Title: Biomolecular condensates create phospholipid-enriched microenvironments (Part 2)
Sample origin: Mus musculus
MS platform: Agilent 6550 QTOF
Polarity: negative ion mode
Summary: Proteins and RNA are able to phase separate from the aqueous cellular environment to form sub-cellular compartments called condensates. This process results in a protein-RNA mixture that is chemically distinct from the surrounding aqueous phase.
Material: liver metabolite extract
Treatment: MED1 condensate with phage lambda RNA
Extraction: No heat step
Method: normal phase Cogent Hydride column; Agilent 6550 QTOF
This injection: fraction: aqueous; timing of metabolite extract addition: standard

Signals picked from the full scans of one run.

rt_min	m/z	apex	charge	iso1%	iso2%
2.34	41.997	5.0e4	-	-	-
2.36	116.929	5.9e5	-	-	-
2.36	157.037	3.7e5	1	6	-
2.38	103.040	2.3e5	-	-	-
2.38	144.993	1.2e5	-	-	-
2.39	298.059	8.4e4	-	-	-
2.39	217.981	6.4e4	-	-	-
2.41	136.007	1.2e5	-	-	-
2.41	124.008	5.0e4	-	-	-
2.54	336.899	5.3e4	-	-	-
2.56	151.027	4.4e5	1	7	-
2.61	154.965	1.0e5	-	-	-
2.64	370.869	7.1e4	1	27	-
2.66	232.926	2.6e6	-	-	-
2.66	292.892	8.7e5	-	-	-
2.66	310.903	4.8e5	-	-	-
2.66	292.946	3.7e5	1	18	13
2.66	233.925	3.6e5	-	-	-
2.66	234.923	2.8e5	-	-	-
2.66	293.892	1.7e5	-	-	-
2.66	294.890	1.4e5	-	-	-
2.66	311.902	1.0e5	-	-	-
2.66	312.900	8.2e4	-	-	-
2.66	246.941	6.8e4	-	-	-
2.67	172.958	3.4e5	-	-	-
2.67	123.044	2.1e5	-	-	-
2.67	154.948	7.3e4	-	-	-
2.69	145.039	1.3e6	1	2	-
2.69	145.540	1.4e5	-	-	-
2.69	210.975	5.0e4	-	-	-
2.73	190.966	6.0e4	-	-	-
2.79	175.026	1.1e7	1	6	1
2.79	351.052	1.9e5	1	16	-
2.79	115.004	1.5e5	-	-	-
2.79	139.985	6.9e4	-	-	-
2.79	174.017	5.4e4	-	-	-
2.81	87.009	1.4e5	-	-	-
2.82	274.951	2.5e5	1	18	6
2.84	256.940	7.7e4	1	21	-
2.87	359.042	6.7e4	-	-	-
2.92	272.045	1.2e5	-	-	-
2.94	273.043	1.8e5	1	14	-
2.99	43.018	2.2e5	-	-	-
3.01	89.025	9.8e6	1	3	1
3.01	279.001	4.7e4	-	-	-
3.02	187.042	1.0e5	-	-	-
3.06	288.987	1.2e5	-	-	-
3.06	211.002	6.4e4	-	-	-
3.07	270.978	1.2e5	-	-	-
3.22	144.996	1.1e5	-	-	-
3.22	317.052	7.0e4	-	-	-
3.27	264.041	2.1e5	1	11	-
3.29	135.031	1.1e5	-	-	-
3.42	165.040	1.3e5	-	-	-
3.44	402.082	1.6e5	1	14	-
3.45	109.992	1.8e5	-	-	-
3.47	233.925	1.2e5	-	-	-
3.49	232.925	6.3e5	-	-	-
3.49	234.923	8.8e4	-	-	-
3.54	283.069	1.3e5	-	-	-
3.60	459.112	1.2e5	1	21	-
3.60	335.049	6.2e4	-	-	-
3.62	369.061	8.8e4	-	-	-
3.65	167.022	4.9e5	1	7	-
3.67	303.034	5.0e4	-	-	-
3.73	535.154	1.0e5	1	27	-
3.80	241.012	1.1e5	-	-	-
3.83	267.074	9.7e5	1	14	-
3.87	144.067	8.2e4	-	-	-
3.87	447.137	5.1e4	-	-	-
3.90	103.040	7.7e4	-	-	-
3.96	269.088	1.2e5	-	-	-
4.00	242.052	7.0e4	-	-	-
4.01	278.982	3.9e5	-	-	-
4.01	313.065	1.1e5	-	-	-
4.01	358.957	5.8e4	-	-	-
4.01	283.104	5.2e4	-	-	-
4.01	221.012	5.0e4	-	-	-
4.03	215.034	1.5e6	1	7	31
4.03	71.014	5.1e4	-	-	-
4.05	61.988	1.8e5	-	-	-
4.05	280.981	1.3e5	-	-	-
4.05	119.035	9.4e4	-	-	-
4.05	317.002	5.0e4	-	-	-
4.07	235.070	1.6e5	2	22	-
4.07	279.984	6.8e4	-	-	-
4.07	152.997	5.6e4	-	-	-
4.07	101.024	5.6e4	-	-	-
4.08	179.057	6.5e5	1	8	-
4.08	329.040	3.1e5	1	13	-
4.08	359.120	1.5e5	-	-	-
4.08	367.106	7.3e4	-	-	-
4.10	161.046	9.7e4	-	-	-
4.11	298.990	1.8e5	1	20	-
4.11	113.025	1.7e5	-	-	-
4.13	143.035	6.5e4	-	-	-
4.13	221.009	4.6e4	-	-	-
4.16	289.285	5.9e4	-	-	-
4.18	148.992	4.7e4	-	-	-
4.40	195.052	1.5e6	1	7	2
4.66	135.030	1.0e5	-	-	-
4.66	393.011	6.3e4	-	-	-
4.81	605.156	4.7e4	-	-	-
4.83	94.994	1.0e5	-	-	-
4.84	391.009	9.0e5	1	22	-
4.84	289.278	5.0e4	-	-	-
4.86	194.906	1.9e5	-	-	-
4.86	292.892	1.3e5	-	-	-
4.86	233.925	7.8e4	-	-	-
4.88	621.130	1.2e5	1	24	-
4.88	310.902	6.9e4	-	-	-
4.88	389.014	5.1e4	-	-	-
4.89	232.925	4.7e5	-	-	-
4.91	292.946	7.6e4	-	-	-
4.91	234.923	6.1e4	-	-	-
5.17	125.001	1.8e5	-	-	-
5.22	286.061	8.0e6	1	8	5
5.22	578.152	1.3e6	1	21	9
5.22	573.128	2.4e5	1	21	13
5.22	860.195	5.1e4	-	-	-
5.24	166.019	8.7e5	-	-	-
5.34	158.106	4.8e4	-	-	-
5.39	145.039	1.7e6	1	2	-
5.39	123.044	2.8e5	-	-	-
5.39	145.540	1.8e5	-	-	-
5.39	130.945	1.1e5	-	-	-
5.39	100.934	7.4e4	-	-	-
5.39	187.073	4.9e4	-	-	-
5.44	115.921	1.7e5	-	-	-
5.50	132.924	5.1e4	-	-	-
5.79	605.156	4.8e4	-	-	-
5.82	621.130	1.2e5	1	24	-
5.97	289.288	6.2e4	-	-	-
6.10	170.991	6.0e4	-	-	-
6.17	144.996	5.4e4	-	-	-
6.53	152.987	2.2e5	-	-	-
6.56	138.985	1.1e5	-	-	-
6.64	249.022	9.0e4	-	-	-
6.64	916.156	8.5e4	-	-	-
6.66	124.008	1.1e6	1	3	4
6.66	1041.170	5.2e4	-	-	-
6.68	416.099	7.1e5	1	16	7
6.68	791.142	1.1e5	1	27	26
6.68	666.127	6.3e4	-	-	-
6.86	152.987	1.1e5	-	-	-
6.94	289.286	7.1e4	-	-	-
7.08	537.134	3.5e5	1	18	-
7.08	245.044	1.7e5	-	-	-
7.09	135.030	1.1e5	-	-	-
7.11	305.045	8.1e4	-	-	-
7.24	112.938	1.1e5	-	-	-
7.26	405.028	6.3e4	-	-	-
7.31	224.024	4.7e4	-	-	-
7.46	286.061	8.3e4	-	-	-
7.46	578.151	7.8e4	-	-	-
7.54	335.049	8.1e5	1	11	-
7.54	315.042	3.0e5	1	12	-
7.55	161.021	6.1e5	1	6	-
7.55	117.031	8.8e4	-	-	-
7.55	73.041	6.0e4	-	-	-
7.82	247.094	1.6e5	-	-	-
7.82	273.073	1.2e5	-	-	-
7.84	291.086	2.4e7	1	21	4
7.95	621.130	1.6e5	1	25	-
7.95	605.156	6.8e4	-	-	-
8.08	606.075	4.3e5	1	20	-
8.20	302.534	6.0e4	-	-	-
8.22	565.048	3.3e5	1	18	-
8.22	164.072	1.3e5	-	-	-
8.22	149.010	7.9e4	-	-	-
8.27	333.056	1.7e5	-	-	-
8.27	625.148	5.5e4	-	-	-
8.32	180.067	1.2e5	-	-	-
8.35	351.051	2.3e5	-	-	-
8.40	560.140	6.1e4	-	-	-
8.41	572.080	3.9e5	1	18	-
8.43	123.044	5.2e4	-	-	-
8.46	160.026	1.3e6	-	-	-
8.46	145.039	2.5e5	-	-	-
8.46	161.026	1.0e5	-	-	-
8.46	116.036	8.1e4	-	-	-
8.50	174.041	4.0e5	1	8	-
8.51	369.061	1.7e5	-	-	-
8.53	348.088	5.8e5	1	16	7
8.53	331.556	5.0e4	-	-	-
8.55	171.067	1.9e5	-	-	-
8.56	664.118	1.9e5	1	28	-
8.61	133.015	3.9e6	1	4	1
8.61	130.088	3.6e5	1	7	-
8.61	115.004	1.7e5	-	-	-
8.61	236.989	1.1e5	-	-	-
8.65	225.008	6.2e4	-	-	-
8.70	147.030	5.4e5	1	7	-
8.70	88.988	3.0e5	-	-	-
8.70	129.019	6.6e4	-	-	-
8.71	288.950	1.1e5	1	17	-
8.75	194.906	1.9e5	-	-	-
8.80	117.020	1.6e6	1	5	-
8.80	272.089	4.3e5	-	-	-
8.80	73.029	8.2e4	-	-	-
8.80	273.085	6.8e4	-	-	-
8.81	130.088	2.0e5	-	-	-
8.85	190.037	1.5e6	1	7	1
8.85	172.026	6.1e4	-	-	-
8.86	176.057	2.9e5	-	-	-
8.89	547.819	5.1e4	2	63	-
8.91	231.063	9.7e4	-	-	-
8.91	273.075	6.0e4	-	-	-
8.91	313.065	5.0e4	-	-	-
8.93	329.039	1.2e5	-	-	-
8.94	468.130	1.8e5	1	19	-
8.94	535.819	4.7e4	2	61	-
8.99	307.115	1.2e5	-	-	-
8.99	196.977	5.2e4	-	-	-
9.03	354.059	5.5e4	-	-	-
9.08	558.065	2.8e5	1	18	5
9.09	262.069	1.1e7	1	9	2
9.09	218.079	4.9e5	1	9	-
9.09	322.035	1.4e5	-	-	-
9.09	340.046	1.4e5	1	16	-
9.09	187.073	9.7e4	-	-	-
9.09	525.143	5.6e4	-	-	-
9.11	361.994	2.5e5	1	23	7
9.11	438.013	8.5e4	1	21	17
9.11	420.003	7.6e4	1	22	-
9.11	816.575	5.7e4	1	48	-
9.13	360.036	2.8e6	1	10	6
9.14	188.057	1.4e6	1	7	-
9.16	286.024	6.8e4	-	-	-
9.18	629.135	1.0e5	1	24	-
9.24	132.031	3.6e5	-	-	-
9.24	132.924	5.8e4	-	-	-
9.26	389.052	1.4e6	1	12	7
9.26	115.921	1.8e5	-	-	-
9.26	100.934	7.5e4	-	-	-
9.28	98.957	1.1e5	-	-	-
9.29	116.072	2.3e5	1	6	-
9.29	376.103	1.2e5	1	14	-
9.29	130.945	1.1e5	-	-	-
9.31	131.035	5.0e4	-	-	-
9.32	252.915	2.7e5	-	-	-
9.32	710.998	4.7e4	1	34	49
9.34	96.960	2.7e6	-	-	-
9.34	352.998	1.1e6	1	12	54
9.34	356.994	4.3e5	1	13	8
9.34	175.995	5.2e4	-	-	-
9.36	174.938	2.3e6	-	-	-
9.38	270.926	6.2e4	-	-	-
9.38	645.086	6.0e4	1	26	61
9.39	176.935	1.9e5	-	-	-
9.41	468.130	2.6e5	1	20	8
9.41	175.938	1.4e5	-	-	-
9.42	816.139	5.7e4	1	38	52
9.47	347.004	1.5e6	1	14	37
9.47	639.093	1.1e5	1	25	42
9.47	695.014	7.5e4	1	34	84
9.49	172.999	2.2e5	2	14	-
9.49	173.997	9.5e4	2	17	-
9.51	350.999	9.3e4	-	-	-
9.52	384.960	7.9e4	1	13	47
9.56	172.959	2.4e5	-	-	-
9.57	558.924	8.2e4	1	21	54
9.59	59.014	1.9e6	1	2	-
9.59	335.048	5.1e5	1	13	3
9.59	340.001	3.0e5	1	25	13
9.59	343.996	2.8e5	1	17	-
9.59	155.002	2.4e5	-	-	-
9.59	246.941	1.6e5	-	-	-
9.59	233.925	1.2e5	-	-	-
9.59	311.902	5.6e4	-	-	-
9.59	186.975	4.6e4	-	-	-
9.61	315.042	7.9e5	1	12	3
9.61	232.925	6.6e5	-	-	-
9.61	292.892	3.7e5	-	-	-
9.61	310.903	2.7e5	-	-	-
9.61	292.946	1.5e5	1	18	15
9.61	351.050	1.0e5	1	19	-
9.61	370.869	8.5e4	1	28	21
9.61	336.899	6.6e4	1	23	18
9.61	294.890	6.1e4	-	-	-
9.62	293.892	7.4e4	-	-	-
9.62	312.900	4.9e4	-	-	-
9.64	118.051	2.1e5	-	-	-
9.64	116.928	1.6e5	-	-	-
9.64	292.022	1.3e5	-	-	-
9.64	175.025	1.1e5	-	-	-
9.64	234.923	1.1e5	-	-	-
9.69	403.067	3.9e5	-	-	-
9.69	132.031	2.6e5	-	-	-
9.69	351.999	5.8e4	-	-	-
9.72	289.116	2.5e5	1	13	-
9.72	405.025	2.4e5	-	-	-
9.72	383.077	1.6e5	1	20	-
9.72	654.087	7.0e4	1	27	54
9.74	305.101	1.8e7	-	-	-
9.74	611.205	6.9e4	-	-	-
9.77	404.045	9.8e4	-	-	-
9.79	306.079	1.0e7	1	11	4
9.79	613.161	1.9e5	1	25	13
9.80	272.089	1.1e5	-	-	-
9.80	406.009	9.0e4	-	-	-
9.80	320.108	8.9e4	-	-	-
9.80	152.535	5.1e4	-	-	-
9.82	651.115	5.2e4	-	-	-
9.85	261.074	1.9e6	-	-	-
9.85	344.030	5.3e4	-	-	-
9.87	191.021	2.7e6	1	6	1
9.87	111.009	1.2e5	-	-	-
9.89	96.960	4.0e5	-	-	-
9.89	174.938	3.3e5	-	-	-
9.90	203.068	4.9e4	-	-	-
9.94	146.046	1.0e6	1	6	-
9.94	128.036	5.7e4	-	-	-
9.95	389.052	3.6e5	-	-	-
9.97	391.010	2.3e5	1	23	-
9.97	351.051	2.2e5	1	19	-
9.97	145.039	1.6e5	-	-	-
9.97	369.061	1.6e5	1	18	-
9.97	289.068	5.9e4	-	-	-
9.97	329.039	5.1e4	-	-	-
9.97	357.090	5.0e4	-	-	-
9.99	333.040	6.9e4	-	-	-
10.02	620.150	5.2e4	-	-	-
10.05	388.067	3.0e5	-	-	-
10.07	390.026	3.1e5	-	-	-
10.07	619.162	7.1e4	-	-	-
10.07	350.066	6.2e4	-	-	-
10.09	290.101	2.1e7	-	-	-
10.09	581.206	3.5e5	1	23	-
10.09	368.077	1.3e5	-	-	-
10.09	246.110	1.3e5	-	-	-
10.09	603.187	4.6e4	-	-	-
10.12	338.066	6.7e4	-	-	-
10.15	88.040	4.7e5	-	-	-
10.17	215.068	5.0e5	1	9	-
10.19	343.021	1.2e5	-	-	-
10.19	635.112	1.0e5	-	-	-
10.20	344.006	4.1e5	1	13	-
10.22	176.942	4.7e4	-	-	-
10.23	307.079	2.5e5	-	-	-
10.23	351.050	2.4e5	1	17	-
10.23	369.061	1.7e5	1	18	-
10.23	333.040	8.0e4	-	-	-
10.25	391.010	3.3e5	1	23	-
10.25	389.051	3.0e5	-	-	-
10.25	636.097	1.3e5	-	-	-
10.25	391.053	9.8e4	-	-	-
10.25	433.012	5.0e4	-	-	-
10.42	605.145	7.6e5	1	36	20
10.42	313.054	4.9e5	1	25	18
10.43	145.061	8.4e4	-	-	-
10.55	954.193	2.3e5	1	37	-
10.57	615.119	2.1e5	1	23	-
10.57	662.102	1.0e5	-	-	-
10.57	540.054	6.6e4	-	-	-
10.58	323.029	1.2e5	-	-	-
10.60	130.944	5.0e4	-	-	-
10.63	391.009	2.9e5	1	24	-
10.63	305.100	1.9e5	-	-	-
10.63	369.061	1.4e5	-	-	-
10.63	115.921	8.2e4	-	-	-
10.63	262.069	6.5e4	-	-	-
10.63	172.958	6.3e4	-	-	-
10.63	232.925	5.3e4	-	-	-
10.65	351.051	2.1e5	1	18	-
10.90	164.012	4.8e4	-	-	-
11.04	145.039	3.0e5	-	-	-
11.04	247.094	2.9e5	1	12	-
11.04	273.074	2.1e5	-	-	-
11.04	123.044	6.6e4	-	-	-
11.06	291.087	2.5e7	1	34	6
11.10	913.213	3.3e5	1	34	-
11.10	621.122	2.5e5	1	22	-
11.10	164.012	7.9e4	-	-	-
11.11	329.032	1.5e5	-	-	-
11.11	855.206	7.9e4	-	-	-
11.14	215.068	3.9e5	1	9	-
11.14	233.079	3.6e5	1	10	-
11.18	333.040	9.2e4	-	-	-
11.19	463.098	6.3e5	1	15	-
11.19	171.007	1.7e5	-	-	-
11.19	487.043	1.5e5	-	-	-
11.19	581.124	5.7e4	-	-	-
11.23	459.066	7.4e4	-	-	-
11.28	638.147	4.5e5	1	26	-
11.28	346.056	3.0e5	1	13	-
11.36	369.061	1.1e5	-	-	-
11.39	351.051	1.6e5	1	17	-
11.39	115.921	6.8e4	-	-	-
11.41	391.009	1.9e5	1	23	-
11.41	315.042	8.4e4	-	-	-
11.43	551.113	1.9e5	1	20	-
11.44	259.023	8.2e4	-	-	-
11.46	262.069	4.8e4	-	-	-
11.54	611.145	4.9e5	1	26	13
11.54	305.070	1.8e5	2	28	-
11.54	202.946	8.2e4	-	-	-
11.57	389.054	7.0e4	-	-	-
11.59	521.102	6.8e4	-	-	-
11.61	248.974	3.7e5	-	-	-
